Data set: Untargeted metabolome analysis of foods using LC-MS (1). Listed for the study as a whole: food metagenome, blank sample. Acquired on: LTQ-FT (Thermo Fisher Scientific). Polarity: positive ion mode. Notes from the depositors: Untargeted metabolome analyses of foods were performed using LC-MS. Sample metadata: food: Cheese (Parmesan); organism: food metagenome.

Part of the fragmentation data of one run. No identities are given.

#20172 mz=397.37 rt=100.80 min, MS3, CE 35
280.994: 10
271.131: 21
253.061: 100
235.358: 35
225.242: 9
217.137: 25
175.061: 18
161.398: 12
151.154: 15
146.978: 30

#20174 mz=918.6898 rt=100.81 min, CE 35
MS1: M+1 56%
900.870: 100
900.125: 8
886.083: 3
875.905: 8
858.268: 12
854.675: 11
833.402: 4
831.701: 14
830.591: 6
817.651: 8
815.465: 20
805.922: 5
802.794: 14
798.673: 4
786.791: 11
764.840: 6
750.818: 5
730.449: 27
719.699: 11
697.454: 6
689.641: 13
669.761: 7
667.816: 9
597.223: 9
594.069: 9
583.374: 5
581.715: 14
578.691: 5
577.890: 14
576.654: 21
569.949: 6
565.700: 6
482.410: 7
431.352: 13
426.373: 5
313.157: 5

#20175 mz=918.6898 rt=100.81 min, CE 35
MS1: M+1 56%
907.925: 6
901.574: 58
900.529: 78
873.875: 9
857.619: 8
803.615: 19
789.268: 25
764.560: 23
762.739: 17
753.760: 13
747.696: 12
739.516: 18
704.726: 8
669.652: 37
667.889: 22
665.317: 10
645.432: 11
639.446: 20
635.732: 22
631.718: 15
607.638: 24
593.207: 7
580.563: 18
579.807: 29
577.579: 78
576.567: 100
563.715: 32
559.009: 7
552.723: 33
497.483: 17
381.110: 5
366.421: 6

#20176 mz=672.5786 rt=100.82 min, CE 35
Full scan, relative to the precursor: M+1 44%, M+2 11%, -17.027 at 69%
655.138: 100
654.063: 30
653.370: 7
637.236: 4
584.435: 5
568.436: 4
567.628: 52
566.540: 42
565.619: 15
551.164: 4
539.656: 6
538.652: 7
523.186: 4
495.062: 3
426.289: 12
425.288: 9
399.432: 22
398.466: 32
397.420: 18
384.453: 12
383.444: 10
356.338: 14

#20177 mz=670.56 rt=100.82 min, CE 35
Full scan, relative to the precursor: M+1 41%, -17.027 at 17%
652.948: 50
565.511: 100
537.518: 12
425.506: 15
397.426: 54
383.374: 22
355.319: 15

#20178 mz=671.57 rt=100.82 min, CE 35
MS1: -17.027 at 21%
653.885: 77
652.925: 26
567.356: 6
566.572: 100
565.524: 64
538.560: 11
537.357: 6
466.427: 5
426.379: 12
425.344: 26
398.446: 33
397.359: 64
389.239: 4
384.395: 19
383.333: 24
356.232: 5
355.377: 18
263.091: 3

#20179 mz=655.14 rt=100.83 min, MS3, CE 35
626.435: 7
566.741: 11
551.529: 100
529.195: 23
471.170: 15
445.099: 41
444.425: 7
419.564: 15
373.539: 13
353.093: 9
313.092: 12
295.477: 20
251.297: 28

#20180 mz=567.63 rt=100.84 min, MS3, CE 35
255.446: 47
237.167: 83
211.423: 100
179.251: 66

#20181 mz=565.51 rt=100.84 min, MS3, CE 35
547.860: 4
409.776: 6
337.656: 5
299.229: 13
281.084: 37
263.251: 26
253.089: 100
247.227: 5
245.327: 54
235.361: 25
225.250: 3
221.037: 11
217.139: 62
214.290: 3
207.156: 25
197.354: 9
189.187: 7
185.109: 4
175.168: 7
167.064: 3
160.685: 6

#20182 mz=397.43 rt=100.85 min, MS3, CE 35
271.031: 26
253.123: 100
235.205: 18
225.317: 6
224.671: 4
217.204: 29
188.873: 4
165.145: 4
160.910: 4
151.168: 3

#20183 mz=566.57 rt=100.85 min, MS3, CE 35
439.496: 19
363.908: 20
327.017: 16
282.379: 19
281.387: 41
269.251: 16
264.346: 28
263.354: 100
252.935: 46
245.390: 40
235.357: 34
225.358: 14
218.256: 9
217.143: 58
211.313: 14
207.403: 13
197.052: 8
186.255: 14
179.229: 19
166.205: 11
162.990: 15
161.041: 16

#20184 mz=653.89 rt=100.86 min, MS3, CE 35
635.836: 33
621.276: 21
414.510: 34
389.166: 100
371.215: 51
363.580: 31

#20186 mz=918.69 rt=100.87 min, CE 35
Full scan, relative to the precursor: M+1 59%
900.716: 100
899.925: 10
829.746: 3
827.517: 3
738.643: 21
667.469: 3
594.331: 5
579.568: 8
576.605: 57

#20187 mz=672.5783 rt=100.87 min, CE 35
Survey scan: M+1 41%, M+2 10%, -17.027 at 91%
655.195: 85
654.037: 73
653.213: 4
568.557: 4
567.582: 57
566.552: 100
565.904: 23
551.442: 4
542.394: 6
538.561: 21
537.828: 5
500.579: 4
427.515: 5
426.314: 12
399.304: 18
398.433: 40
397.374: 66
385.396: 6
384.369: 20
383.381: 20
369.091: 4
356.328: 7
355.251: 13

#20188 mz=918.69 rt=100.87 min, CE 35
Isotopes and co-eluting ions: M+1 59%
902.892: 12
901.660: 100
900.768: 30
897.988: 6
890.015: 4
873.800: 4
849.498: 4
839.012: 6
825.100: 5
822.074: 10
816.471: 16
803.533: 4
791.939: 4
790.814: 28
777.602: 14
760.578: 10
747.847: 7
696.972: 8
692.293: 10
680.841: 20
672.617: 6
669.573: 7
667.525: 16
663.788: 5
656.613: 13
637.718: 9
595.590: 11
583.629: 23
577.726: 16
576.799: 11
561.500: 6
552.520: 12
497.657: 10
393.438: 16
333.345: 11
245.174: 7

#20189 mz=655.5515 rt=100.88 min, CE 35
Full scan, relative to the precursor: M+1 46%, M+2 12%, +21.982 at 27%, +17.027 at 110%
637.511: 100
636.618: 94
626.748: 9
626.106: 16
619.596: 14
612.700: 19
611.688: 8
610.961: 13
601.580: 53
595.316: 17
566.572: 11
557.097: 18
530.639: 9
525.941: 10
511.691: 7
507.528: 11
471.292: 31
444.370: 79
440.383: 19
439.447: 18
427.814: 8
403.199: 18
402.111: 50
391.308: 16
390.293: 25
385.256: 37
384.433: 34
381.761: 12
369.202: 17
327.179: 12
324.319: 10
323.369: 10
284.296: 14
279.099: 19
243.077: 15
220.209: 10

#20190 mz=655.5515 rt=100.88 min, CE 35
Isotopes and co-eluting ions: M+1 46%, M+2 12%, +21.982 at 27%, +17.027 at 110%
639.363: 100
638.644: 22
637.610: 53
624.724: 14
620.849: 9
615.909: 11
611.067: 46
601.524: 22
598.689: 44
577.724: 8
569.081: 9
553.178: 38
536.446: 8
506.774: 18
493.667: 17
491.024: 42
488.385: 9
484.215: 9
474.488: 11
461.207: 10
455.704: 8
441.367: 13
434.917: 8
433.368: 9
428.344: 11
427.312: 9
417.445: 8
405.430: 28
404.400: 24
376.318: 31
352.089: 25
333.172: 9
320.319: 11
275.271: 11
233.006: 13
191.966: 13

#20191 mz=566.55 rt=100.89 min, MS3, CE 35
465.242: 21
449.763: 37
292.478: 58
264.130: 100
254.441: 36
245.324: 18
180.362: 19

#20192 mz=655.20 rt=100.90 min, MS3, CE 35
611.091: 81
551.605: 29
529.302: 22
507.306: 100
463.050: 66
444.978: 79
430.625: 83
390.352: 74
378.317: 31
373.099: 43
269.262: 22

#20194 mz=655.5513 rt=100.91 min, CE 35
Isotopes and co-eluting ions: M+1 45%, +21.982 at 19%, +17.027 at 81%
638.418: 22
637.508: 100
636.166: 10
624.412: 17
619.576: 26
613.594: 11
608.352: 6
600.689: 10
599.357: 6
595.394: 15
583.232: 12
555.784: 6
551.194: 11
536.718: 16
504.955: 7
486.467: 11
473.713: 10
472.564: 9
465.400: 6
455.208: 22
439.793: 9
429.390: 10
426.178: 10
408.468: 9
403.148: 16
401.413: 10
399.228: 9
390.344: 9
389.391: 25
385.469: 22
384.394: 33
382.392: 8
374.779: 9
219.117: 9
207.100: 8
190.189: 9

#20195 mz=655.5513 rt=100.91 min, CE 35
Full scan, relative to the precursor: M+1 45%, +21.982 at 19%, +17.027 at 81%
639.922: 5
639.041: 100
638.111: 49
620.987: 5
614.016: 8
610.249: 14
595.270: 18
584.567: 5
582.771: 11
565.916: 5
543.589: 5
524.213: 8
521.378: 7
507.212: 10
501.382: 5
491.414: 14
483.337: 23
473.727: 16
468.486: 6
465.405: 6
439.356: 16
426.398: 5
415.480: 6
412.385: 6
411.153: 33
403.700: 14
387.184: 8
384.708: 7
383.251: 6
356.938: 5
326.936: 8
310.292: 15
295.126: 5
280.963: 6
266.219: 10
202.020: 5

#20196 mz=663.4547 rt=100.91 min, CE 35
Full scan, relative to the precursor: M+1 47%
607.348: 100
551.336: 50
495.356: 5

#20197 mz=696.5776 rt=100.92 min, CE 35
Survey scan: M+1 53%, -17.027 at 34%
679.272: 52
678.285: 12
665.406: 43
664.450: 100
663.691: 12
608.438: 7
591.531: 99
574.668: 3
563.609: 38
535.484: 8
507.553: 4
479.508: 6
467.413: 5
451.406: 17
425.423: 13
409.423: 26
397.355: 62
383.408: 16
381.396: 10

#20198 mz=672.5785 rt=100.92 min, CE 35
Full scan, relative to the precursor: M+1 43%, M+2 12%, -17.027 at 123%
656.380: 91
655.747: 76
654.598: 19
650.223: 26
637.674: 16
627.467: 9
613.416: 22
585.560: 100
575.727: 27
569.401: 22
567.646: 35
557.649: 12
551.386: 8
550.327: 28
529.281: 13
526.627: 13
523.826: 13
515.253: 44
501.227: 18
473.830: 12
463.683: 9
459.147: 16
445.216: 23
431.162: 12
419.049: 9
417.287: 10
411.126: 17
398.318: 26
383.682: 44
381.367: 16
369.452: 15
362.445: 40
358.029: 24
327.172: 16
292.151: 17
273.287: 17

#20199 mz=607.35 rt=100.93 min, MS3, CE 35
551.383: 100
495.303: 33

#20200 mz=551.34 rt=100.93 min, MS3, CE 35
495.326: 100

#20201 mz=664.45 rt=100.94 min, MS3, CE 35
608.424: 100
607.285: 11
552.323: 51
551.303: 10

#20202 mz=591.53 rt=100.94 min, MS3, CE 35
489.681: 10
353.379: 15
339.528: 8
320.064: 3
281.302: 34
271.318: 25
265.416: 46
263.186: 53
255.406: 5
253.069: 100
235.258: 10
225.220: 24
193.111: 12
179.053: 16
177.242: 6

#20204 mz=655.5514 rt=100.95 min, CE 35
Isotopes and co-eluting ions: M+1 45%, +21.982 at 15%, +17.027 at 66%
639.863: 17
638.353: 34
637.578: 100
636.813: 92
627.426: 7
626.746: 8
624.466: 7
611.384: 7
599.502: 7
598.516: 12
581.970: 13
577.624: 9
566.644: 6
549.799: 10
536.167: 15
521.579: 15
463.098: 9
458.458: 10
455.365: 21
441.351: 14
439.888: 24
409.694: 12
407.668: 16
407.062: 12
402.344: 20
397.239: 8
389.353: 12
388.435: 10
385.185: 7
384.332: 28
383.345: 18
380.304: 13
372.429: 12
355.220: 8
324.275: 12
229.267: 8

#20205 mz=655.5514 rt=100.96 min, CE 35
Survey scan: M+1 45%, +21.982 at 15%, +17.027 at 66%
655.551: 8
639.573: 8
638.638: 84
637.742: 41
621.146: 13
611.437: 14
610.023: 27
536.675: 13
535.415: 19
522.634: 10
521.479: 100
510.066: 10
507.264: 18
501.865: 10
473.003: 10
467.740: 19
450.328: 8
448.946: 10
445.215: 18
442.718: 10
441.476: 14
440.474: 14
437.434: 19
421.349: 12
407.350: 12
397.389: 22
383.748: 24
377.194: 12
372.231: 15
367.291: 19
363.303: 9
325.210: 14
316.282: 11
295.238: 9
268.956: 13
249.974: 8

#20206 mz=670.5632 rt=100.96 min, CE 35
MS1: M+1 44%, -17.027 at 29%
654.070: 40
653.072: 55
630.344: 3
566.567: 71
565.510: 100
538.642: 5
537.462: 10
473.317: 5
426.315: 6
425.311: 21
411.477: 4
398.369: 28
397.382: 94
384.386: 9
383.363: 24
356.411: 7
355.389: 13

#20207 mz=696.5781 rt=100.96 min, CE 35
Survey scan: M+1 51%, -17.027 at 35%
679.420: 35
678.683: 9
678.081: 8
665.376: 43
664.417: 83
608.459: 4
591.578: 100
563.486: 33
535.529: 9
507.396: 3
479.528: 8
451.440: 18
425.504: 13
409.441: 29
397.329: 57
383.420: 24
381.371: 8

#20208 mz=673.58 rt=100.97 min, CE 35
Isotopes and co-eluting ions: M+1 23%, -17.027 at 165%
656.411: 29
655.475: 16
654.556: 11
632.257: 11
627.774: 5
613.473: 11
585.450: 41
568.554: 6
557.381: 100
543.312: 4
539.069: 7
537.329: 6
535.380: 7
523.551: 7
515.312: 6
501.563: 19
467.691: 3
445.376: 23
436.523: 5
419.469: 6
418.663: 7
417.354: 23
411.337: 10
403.419: 7
397.919: 10
384.449: 7
383.379: 42
355.313: 12
338.321: 6
331.331: 6
301.237: 17
285.065: 9
273.152: 27
238.268: 4
217.040: 8

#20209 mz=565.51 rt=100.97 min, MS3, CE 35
501.707: 19
284.393: 28
263.185: 46
253.074: 100
234.813: 75
171.150: 32
163.194: 35

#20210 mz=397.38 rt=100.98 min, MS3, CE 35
291.718: 4
271.111: 13
253.255: 100
235.219: 5
225.100: 3
217.070: 49
215.075: 5
191.037: 11
189.207: 4
137.150: 9
135.085: 9
125.001: 9
119.000: 10

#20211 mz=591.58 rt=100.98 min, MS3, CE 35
360.161: 6
355.578: 9
321.112: 3
303.347: 17
281.371: 39
265.387: 19
263.657: 21
253.154: 100
247.298: 5
245.264: 30
235.137: 22
221.377: 7
217.130: 29
204.917: 6
203.196: 10
199.198: 4
193.404: 20
181.060: 3

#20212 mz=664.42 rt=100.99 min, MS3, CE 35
608.475: 100
607.392: 13
552.357: 53
551.188: 9
496.347: 6

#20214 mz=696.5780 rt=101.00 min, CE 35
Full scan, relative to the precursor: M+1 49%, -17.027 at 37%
679.335: 40
678.030: 6
665.446: 34
664.360: 63
608.473: 4
591.541: 100
574.609: 4
563.466: 41
535.645: 6
507.549: 5
479.500: 6
467.462: 5
451.432: 17
437.510: 3
425.479: 13
409.344: 25
397.387: 57
383.388: 17

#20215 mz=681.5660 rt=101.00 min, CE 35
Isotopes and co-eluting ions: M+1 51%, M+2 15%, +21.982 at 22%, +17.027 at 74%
664.166: 12
663.555: 100
662.918: 80
635.367: 6
634.464: 17
608.598: 7
593.039: 8
581.177: 11
577.607: 12
565.687: 20
565.016: 33
562.387: 6
549.374: 5
548.753: 7
537.565: 54
536.868: 5
531.794: 16
509.471: 23
507.738: 5
495.516: 6
491.436: 17
481.405: 58
480.546: 7
467.476: 12
429.673: 11
399.466: 10
398.456: 10
383.087: 12
353.146: 6
350.268: 25
323.357: 17
311.158: 7
299.142: 8
295.366: 9
271.845: 7
260.976: 5

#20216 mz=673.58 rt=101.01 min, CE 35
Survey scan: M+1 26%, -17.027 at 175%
656.286: 23
655.264: 23
653.049: 3
640.790: 7
632.224: 7
585.609: 27
575.397: 5
568.453: 14
567.483: 20
557.381: 100
550.270: 5
539.518: 5
536.680: 4
501.460: 9
473.524: 6
467.460: 4
462.814: 4
445.358: 54
439.477: 3
427.503: 3
418.497: 4
417.443: 39
411.353: 19
398.427: 5
383.423: 36
374.111: 4
356.297: 8
355.348: 23
287.298: 4
273.338: 24
265.270: 4
